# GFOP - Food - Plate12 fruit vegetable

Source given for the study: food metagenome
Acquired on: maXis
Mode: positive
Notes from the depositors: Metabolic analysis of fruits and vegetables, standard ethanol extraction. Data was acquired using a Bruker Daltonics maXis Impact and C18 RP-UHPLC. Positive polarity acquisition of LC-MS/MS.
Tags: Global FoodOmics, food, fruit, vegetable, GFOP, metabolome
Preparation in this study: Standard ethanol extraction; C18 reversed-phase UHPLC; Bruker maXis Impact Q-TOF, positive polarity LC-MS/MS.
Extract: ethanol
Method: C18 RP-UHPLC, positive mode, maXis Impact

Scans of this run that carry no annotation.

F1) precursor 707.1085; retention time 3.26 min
139.0383	100
289.0718	59
363.0398	24
515.0466	20
685.0706	13
151.0398	13
290.0753	12
163.0391	12
381.0482	11
153.0169	11
345.0242	9
497.0449	9
533.0624	9
377.0190	8

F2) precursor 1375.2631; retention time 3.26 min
139.0386	100
459.0926	57
289.0704	47
151.0385	24
460.0961	14
307.0807	10
140.0417	8
290.0738	7
153.0182	7

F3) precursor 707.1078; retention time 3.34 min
139.0388	100
289.0714	47
515.0489	15
345.0316	12
290.0722	11
153.0196	11
140.0418	11
205.0509	10
685.0732	10
151.0380	10
363.0387	10
497.0393	9
163.0378	6
667.0565	6

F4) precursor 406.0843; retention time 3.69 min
303.0493	100
237.0280	26
304.0525	17
395.0298	16
219.0173	15
377.0206	12
305.0558	7
201.0087	6
365.0766	4
161.0130	4

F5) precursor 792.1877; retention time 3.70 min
493.1529	100
303.0500	74
123.0452	32
139.0388	30
494.1556	19
355.1704	17
383.0836	16
406.0771	12
491.1123	12
291.0866	11
289.0704	10
331.0988	10
301.0695	9
273.0749	9

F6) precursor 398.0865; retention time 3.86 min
287.0551	100
288.0576	19
219.0153	17
237.0279	14
379.0363	13
361.0225	12
137.0596	9
161.0593	8
189.0890	7
380.0381	6
161.0105	6
201.0071	5
163.0763	5
98.9760	5

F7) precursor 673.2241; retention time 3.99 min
179.0702	100
139.0384	77
175.1071	40
191.0699	19
329.1021	15
163.0386	15
158.0806	14
180.0731	10
499.1222	7
347.1114	6
140.0421	6
129.1011	4

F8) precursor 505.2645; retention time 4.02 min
137.0591	100
175.0743	47
311.1277	42
291.1008	30
251.1057	26
161.0597	25
211.1702	22
279.1016	22
323.1265	19
199.0761	19
292.1082	14
231.0815	12
187.0756	12
193.1581	11

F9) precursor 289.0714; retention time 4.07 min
139.0395	100
287.0541	31
163.0392	30
147.0440	28
153.0188	14
151.0396	13
277.0233	11
140.0434	10
289.0693	9
205.0513	9
231.0519	7
257.0322	7
119.0471	7
195.0341	7

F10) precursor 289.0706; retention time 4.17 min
139.0379	100
147.0436	29
163.0398	22
287.0575	14
119.0492	14
140.0423	12
289.0730	11
151.0387	10
257.0299	10
205.0479	8
203.0730	8
164.0411	7
239.0186	6
215.0679	6

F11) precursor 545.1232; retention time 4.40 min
147.0449	100
365.0753	26
237.0280	19
491.1084	14
148.0515	9
509.1178	8
139.0388	8
153.0175	7
219.0174	7
377.0128	7
273.0284	7
319.0790	6
395.0371	6
347.0692	6

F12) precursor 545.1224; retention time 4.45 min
147.0432	100
303.0848	42
221.1145	39
365.2658	36
543.3145	33
365.0759	30
219.1008	28
151.0373	22
139.0384	21
175.1086	21
165.0551	16
366.2711	12
158.0809	11
373.1649	10

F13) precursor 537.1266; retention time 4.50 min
147.0434	100
365.0744	22
255.0634	14
237.0263	13
256.0665	12
491.1041	12
148.0460	11
319.0742	9
347.0652	7
219.0165	7
509.1192	7
383.0831	6
379.0320	6
305.0522	6

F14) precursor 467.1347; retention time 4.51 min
147.0436	100
148.0471	15
285.1678	14
147.1156	11
267.1593	8
377.0142	5
303.0869	5
335.0941	5
395.0307	5
119.0488	5
333.0756	5

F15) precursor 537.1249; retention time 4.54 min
147.0438	100
365.0774	22
491.1039	18
237.0285	14
148.0483	9
347.0611	8
383.0917	7
379.0320	7
219.0177	7
291.0401	6
287.0483	5
535.2180	5
255.0613	5
361.0267	5

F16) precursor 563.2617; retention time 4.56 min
319.0800	100
221.1174	56
389.1602	45
139.0392	34
151.0406	26
181.0482	18
320.0805	14
390.1643	14
285.0753	13
175.1065	10
163.0379	10
301.0693	10
158.0850	9
184.0729	8

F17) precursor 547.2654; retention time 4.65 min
221.1164	100
303.0856	60
151.0390	29
373.1666	21
139.0372	15
175.1067	15
545.3256	14
303.0547	12
123.0448	11
304.0880	10
545.1979	10
147.0432	9
222.1198	7
167.0708	6

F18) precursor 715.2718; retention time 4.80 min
221.1169	100
139.0383	78
175.1075	25
163.0385	16
233.1191	16
371.1479	11
541.1720	11
301.0700	10
222.1192	9
151.0391	8
319.0849	7
158.0774	6
176.1097	5
153.0175	4

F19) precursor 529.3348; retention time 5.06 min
529.3342	100
331.0809	69
527.3245	30
332.0825	13
139.0375	12
316.0606	8
315.0500	7
275.2047	5

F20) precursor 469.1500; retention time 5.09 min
147.0429	100
131.0474	13
148.0473	12
119.0489	8
124.0382	8
139.0404	6
137.0574	5
140.0434	5

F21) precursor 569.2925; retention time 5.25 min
569.2927	100
567.2833	6
525.3189	5
139.0407	4
184.0721	3
407.2360	3

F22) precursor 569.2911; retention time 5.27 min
569.2957	100
184.0746	6
139.0361	6
566.3727	5
137.0560	5
567.2802	4
245.1344	3

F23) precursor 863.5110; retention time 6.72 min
863.5123	100
861.4953	68
860.4841	12
184.0726	9
859.4790	6
535.2864	5

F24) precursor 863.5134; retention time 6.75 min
861.4980	100
863.5124	84
860.4849	20
859.4809	10
184.0738	10
535.2853	5

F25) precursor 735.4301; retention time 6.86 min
735.4302	100
535.2889	8
441.2092	6
184.0724	6
733.4073	3
442.2097	2
335.2527	2
536.3000	2
391.2472	2
573.3721	1
732.3841	1
473.1992	1
121.1028	1
333.2380	1

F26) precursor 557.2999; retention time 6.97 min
313.2731	100
239.2362	66
184.0728	36
314.2762	24
240.2404	15
175.1069	10
158.0788	8
257.2516	8
109.1020	8
95.0855	8
331.2840	7
123.1144	6
191.0000	6
221.2254	5

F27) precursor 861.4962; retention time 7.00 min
861.4982	100
859.4799	75
858.4692	34
184.0745	19
857.4672	18
335.2592	7
551.2840	6
245.1367	4
505.3582	4
535.2858	3

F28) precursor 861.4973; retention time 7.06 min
861.4967	100
859.4806	63
858.4684	20
184.0731	15
857.4647	10
535.2854	3
551.2879	3
567.2773	3

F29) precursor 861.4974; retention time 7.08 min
861.4982	100
859.4836	34
184.0728	13
858.4702	9
535.2887	4
857.4667	4
335.2587	3
551.2913	2
567.2789	2
599.5010	1

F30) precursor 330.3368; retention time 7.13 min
330.3380	100
312.3266	18
149.0588	17
88.0753	8
106.0861	6
286.3051	5

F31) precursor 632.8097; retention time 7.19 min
184.0732	100
175.1077	35
158.0803	16
129.1038	6
139.0402	6
184.0290	6
242.2862	5
121.1024	5

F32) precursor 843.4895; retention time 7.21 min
843.4861	100
184.0732	34
535.2901	4
841.4793	3
549.2628	3
335.2578	2
185.0751	2
336.2625	1

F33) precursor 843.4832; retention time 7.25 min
843.4871	100
184.0729	20
841.4744	9
549.2691	4
535.2869	4
335.2571	2
273.1845	2
291.1927	2
313.2797	2
185.0746	2
625.4421	1
550.2729	1
331.1900	1
336.2552	1

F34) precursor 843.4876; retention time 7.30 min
843.4874	100
184.0741	66
841.4702	35
335.2582	15
535.2894	9
185.0752	6
313.2739	5
625.4398	5
549.2691	4
551.2814	4
205.0869	4
336.2601	4
659.5928	4
643.4583	4

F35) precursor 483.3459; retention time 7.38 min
483.3445	100
184.0682	12
481.3020	5

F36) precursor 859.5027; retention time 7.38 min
517.3903	100
857.4677	95
184.0728	77
335.2585	61
283.0185	39
518.3940	32
499.3795	22
856.5066	18
239.1649	18
597.4857	15
599.5052	12
259.2079	10
625.4431	10
336.2617	10

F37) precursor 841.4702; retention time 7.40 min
841.4711	100
184.0733	21
335.2573	11
535.2885	4
643.4548	3
547.2521	3
625.4479	3
333.2431	3
289.1801	2
291.1936	2
273.1854	2
549.2596	2
271.1712	2
336.2614	2

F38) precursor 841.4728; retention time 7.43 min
841.4706	100
184.0724	34
335.2574	19
336.2599	5
535.2919	5
289.1804	4
267.1591	4
643.4562	4
547.2557	4
273.1886	4
333.2404	3
329.1756	3
839.4567	3
363.2153	2

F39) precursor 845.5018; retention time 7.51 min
845.5019	100
184.0735	18
843.4853	15
535.2881	4
313.2718	3
551.2819	3
842.4676	3
335.2568	2
841.4700	2
245.1405	2
227.1275	2
275.1992	1
573.4847	1
259.2065	1

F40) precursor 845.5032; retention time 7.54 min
845.5023	100
843.4862	9
184.0730	7
535.2870	4
551.2814	3
245.1386	2
313.2717	2
227.1274	1
573.4910	1
335.2570	1
842.4792	1
536.2946	1
333.2040	1
483.3714	1

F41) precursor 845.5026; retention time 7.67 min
845.5030	100
843.4863	79
184.0729	19
551.2832	6
365.2336	4
313.2742	4

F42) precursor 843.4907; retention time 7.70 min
843.4860	100
184.0735	25
335.2596	10
313.2751	6
841.4722	6
551.2820	5
365.2335	4
643.4587	3
291.1962	3
273.1838	3
535.2939	3
275.2018	2
533.2765	2
552.2875	2

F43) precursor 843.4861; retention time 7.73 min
843.4872	100
184.0731	20
335.2576	14
841.4724	6
519.2945	5
336.2627	4
261.2209	3
625.4440	3
489.3608	3
551.2794	3
365.2305	2
659.5970	2
291.1960	2
533.2670	2

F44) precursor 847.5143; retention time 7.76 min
847.5161	100
845.5013	67
844.4904	31
843.4872	14
184.0727	13
519.2933	7
573.4879	5

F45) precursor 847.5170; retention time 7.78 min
847.5171	100
845.5013	81
844.4927	26
184.0731	12
843.4871	10
519.2952	6
573.4855	4
569.2934	3

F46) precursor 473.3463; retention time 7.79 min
473.3437	100
175.1469	13
219.1735	6
201.1604	6
147.1165	5
149.1300	4
173.1306	4

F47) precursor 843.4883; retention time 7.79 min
843.4882	100
335.2579	35
184.0726	26
841.4692	10
519.2944	8
336.2628	7
349.2376	6
291.1948	5
275.2008	5
273.1834	5
261.2202	5
529.3862	5
365.2326	5
269.1764	5

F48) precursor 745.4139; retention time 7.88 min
745.4134	100
599.5021	28
148.9973	20
600.5100	15
184.0735	15
270.3177	11
621.4871	10
519.2845	9
743.4562	7
335.2585	7
467.1896	7
601.5095	6
573.4836	5
337.2703	5

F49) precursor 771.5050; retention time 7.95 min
609.4521	100
610.4543	42
771.5044	23
611.4594	12
595.4698	7
591.4392	6
517.4058	6

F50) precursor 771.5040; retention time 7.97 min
609.4518	100
610.4548	47
771.5029	24
611.4595	10
591.4424	6
517.4030	6

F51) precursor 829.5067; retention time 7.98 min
829.5071	100
573.4883	40
184.0728	36
574.4908	11
535.2898	9
313.2733	3
335.2585	2
536.2880	2
185.0764	2
261.2208	2
827.5015	2
826.4990	2

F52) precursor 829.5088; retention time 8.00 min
829.5076	100
573.4884	31
184.0730	26
535.2872	10
574.4914	9
536.2922	3
185.0755	2
827.5022	2
335.2592	1
313.2728	1
239.2371	1

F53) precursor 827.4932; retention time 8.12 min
827.4919	100
184.0723	49
573.4869	24
335.2585	11
535.2881	8
533.2701	6
341.3047	4
825.4723	4
569.4183	3
336.2593	3
825.5174	3
273.1827	2
261.2199	2
217.1416	2

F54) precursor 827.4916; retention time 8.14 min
827.4922	100
184.0729	44
573.4892	18
335.2570	9
535.2867	7
533.2706	3
273.1850	3
185.0770	3
336.2615	3
825.4673	2
536.2946	2
534.2786	2
825.5504	2
275.2035	2

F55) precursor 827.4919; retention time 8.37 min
827.4903	100
184.0731	43
573.4861	31
273.1846	11
825.5267	10
347.2222	9
313.2746	8
825.4840	7
335.2565	7
549.2664	6
519.2949	6
585.4524	6
535.2833	4
217.1589	3

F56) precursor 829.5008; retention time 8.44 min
829.5063	100
573.4879	78
827.4914	50
184.0731	43
574.4905	21
273.1846	12
313.2729	11
826.4799	9
347.2225	9
519.2885	7
239.2373	6
585.4505	5
520.2945	4
335.2582	4

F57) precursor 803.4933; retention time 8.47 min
184.0730	100
335.2582	55
289.1791	41
623.4300	40
363.2167	30
624.4357	15
291.1950	14
336.2628	13
271.1690	13
233.1532	12
159.0798	11
290.1808	10
625.4434	10
800.5055	8

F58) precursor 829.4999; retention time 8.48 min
826.4794	100
573.4878	98
184.0730	85
829.5065	79
827.4855	62
825.4771	35
574.4921	33
519.2906	12
313.2746	12
273.1852	10
329.1720	8
335.2566	7
520.2979	6
185.0767	5

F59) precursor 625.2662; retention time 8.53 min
622.0289	100
623.0320	26
625.2658	23
540.0056	13
538.2576	10
565.2438	8
566.2489	5
558.0126	4

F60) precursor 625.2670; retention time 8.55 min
622.0287	100
623.0321	24
540.0060	12
625.2664	6
477.9887	4
558.0155	4

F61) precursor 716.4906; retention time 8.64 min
573.4884	100
184.0727	60
574.4906	37
595.4693	29
148.9980	26
716.4888	9
575.4905	7
183.0426	7
239.2383	6
335.2549	6
313.2727	5
109.1005	4

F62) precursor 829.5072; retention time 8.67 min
829.5078	100
573.4889	35
184.0733	19
574.4914	10
827.4894	8
519.2944	6
575.4987	3
551.2828	3
239.2377	3
313.2715	2
333.2053	2
520.2945	2
335.2599	2
552.2838	2

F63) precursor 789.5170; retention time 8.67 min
184.0729	100
335.2578	30
229.1418	11
600.5080	9
336.2611	8
609.4484	8
489.3596	7
275.1999	6
349.2366	4
261.2201	4

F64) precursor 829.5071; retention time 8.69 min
829.5078	100
573.4869	20
184.0730	11
827.4902	8
519.2913	7
574.4915	7
551.2867	3
333.2028	3
575.5015	2
313.2719	2
335.2564	2
520.2941	1
552.2849	1
336.2588	1

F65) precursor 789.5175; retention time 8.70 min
184.0727	100
335.2575	62
529.3877	17
336.2613	15
569.4232	12
609.4523	9
275.2017	8
600.5066	8
269.1744	7
530.3925	7
261.2202	6
570.4252	6
121.1015	6
185.0749	6

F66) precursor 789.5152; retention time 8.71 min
184.0730	100
335.2577	64
336.2600	18
569.4205	18
529.3887	16
275.2000	11
269.1735	11
570.4242	8
261.2206	8
609.4494	8
530.3905	8
229.1435	7
349.2375	7
600.5048	5

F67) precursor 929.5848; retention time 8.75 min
313.2736	100
507.4041	80
269.1744	41
508.4071	26
229.1414	22
314.2769	20
467.3731	15
547.4330	14
413.2147	12
173.0446	9
587.4656	9
509.4117	8
548.4400	7
243.1218	7

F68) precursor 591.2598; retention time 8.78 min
591.2599	100
533.2534	13
589.2443	9
531.2393	8
532.2444	7
534.2559	4
487.2500	3
505.2239	1
460.2191	1
564.2390	1
488.2527	1
461.2281	1
565.2892	1
492.2510	1

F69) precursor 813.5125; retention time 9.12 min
813.5125	100
184.0725	60
535.2880	7
519.2922	7

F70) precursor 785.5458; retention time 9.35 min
184.0730	100
599.5038	69
600.5060	28
601.5156	13
185.0750	5
602.5184	5

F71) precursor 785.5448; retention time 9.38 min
184.0730	100
599.5036	57
600.5060	24
601.5143	11
782.5723	7
185.0756	6
783.5726	4

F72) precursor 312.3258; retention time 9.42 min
312.3257	100
88.0758	11
243.2860	1

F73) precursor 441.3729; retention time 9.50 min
438.5038	100
439.5084	66
441.3738	49
109.1019	7
287.2371	6
135.1147	5

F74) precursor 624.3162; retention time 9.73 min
621.3078	100
622.3112	49
622.0290	44
561.2870	23
562.2896	11
540.0062	4

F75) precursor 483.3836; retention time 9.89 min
483.3807	100
219.1752	38
189.1627	29
147.1156	11
480.5121	9
173.1349	8
123.0798	8
201.1650	7
133.1044	6
145.0997	5
131.0822	5
220.1776	5
121.1018	5
190.1637	4

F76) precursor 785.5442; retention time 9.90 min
599.5034	100
184.0730	43
600.5073	42
601.5142	14
183.0422	6
597.4905	5

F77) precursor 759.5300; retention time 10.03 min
573.4875	100
574.4905	38
184.0729	28
575.4958	10
313.2735	6
183.0413	5
239.2343	4

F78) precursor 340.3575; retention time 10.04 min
340.3572	100
88.0761	12
338.3391	5
105.0698	2

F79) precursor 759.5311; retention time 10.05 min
573.4879	100
574.4911	35
184.0727	24
575.4974	9
183.0412	6
239.2354	4
313.2756	4

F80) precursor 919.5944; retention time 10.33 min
599.5038	100
195.0877	50
600.5087	40
601.5075	9
196.0899	5

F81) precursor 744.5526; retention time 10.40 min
148.9973	100
621.4859	84
599.5039	79
600.5068	31
622.4907	26
573.4879	25
575.5032	20
465.2375	14
574.4902	12
167.0084	10
601.5131	7
561.4900	7
576.5106	6
265.2524	6

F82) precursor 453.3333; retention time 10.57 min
187.0359	100
453.3361	18
187.0756	17
188.0384	16

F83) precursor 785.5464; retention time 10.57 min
599.5037	100
600.5065	41
573.4860	11
597.4875	10
601.5095	9
183.0403	7
184.0726	6
339.2897	5
574.4941	5
261.2209	5
335.2571	4

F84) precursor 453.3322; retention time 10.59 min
187.0356	100
187.0758	63
453.3343	37
213.0877	12
451.3616	12
185.0943	12
188.0404	10
241.1195	10
188.0799	10
199.0785	9
199.1050	8
237.1250	8

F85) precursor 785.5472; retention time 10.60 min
599.5030	100
600.5065	42
597.4875	12
601.5103	10
573.4876	9
184.0729	9
598.4924	6
183.0412	6
574.4926	4
335.2588	4
265.2523	4

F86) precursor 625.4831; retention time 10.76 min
622.0287	100
623.0321	25
540.0054	11
477.9884	5
558.0167	4

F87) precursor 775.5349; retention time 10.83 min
184.0729	100
775.5328	37
519.2922	4

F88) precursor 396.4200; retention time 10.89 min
396.4204	100
144.1368	12
284.2932	4
147.1179	1

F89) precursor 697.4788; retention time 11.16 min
575.5039	100
573.4882	23
576.5072	21
313.2737	10
183.0401	9
574.4918	8
148.9977	6
239.2362	6
263.2365	5
337.2751	5
697.4799	4
95.0861	4

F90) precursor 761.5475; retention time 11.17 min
575.5034	100
576.5068	37
573.4878	12
577.5106	7
574.4924	6
183.0415	5
313.2761	4

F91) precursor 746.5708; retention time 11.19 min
575.5020	100
576.5057	60
148.9969	41
621.4849	21
573.4882	18
313.2746	13
599.5046	11
183.0409	11
622.4920	10
577.5104	9
337.2724	8
574.4913	7
263.2357	7
600.5050	5
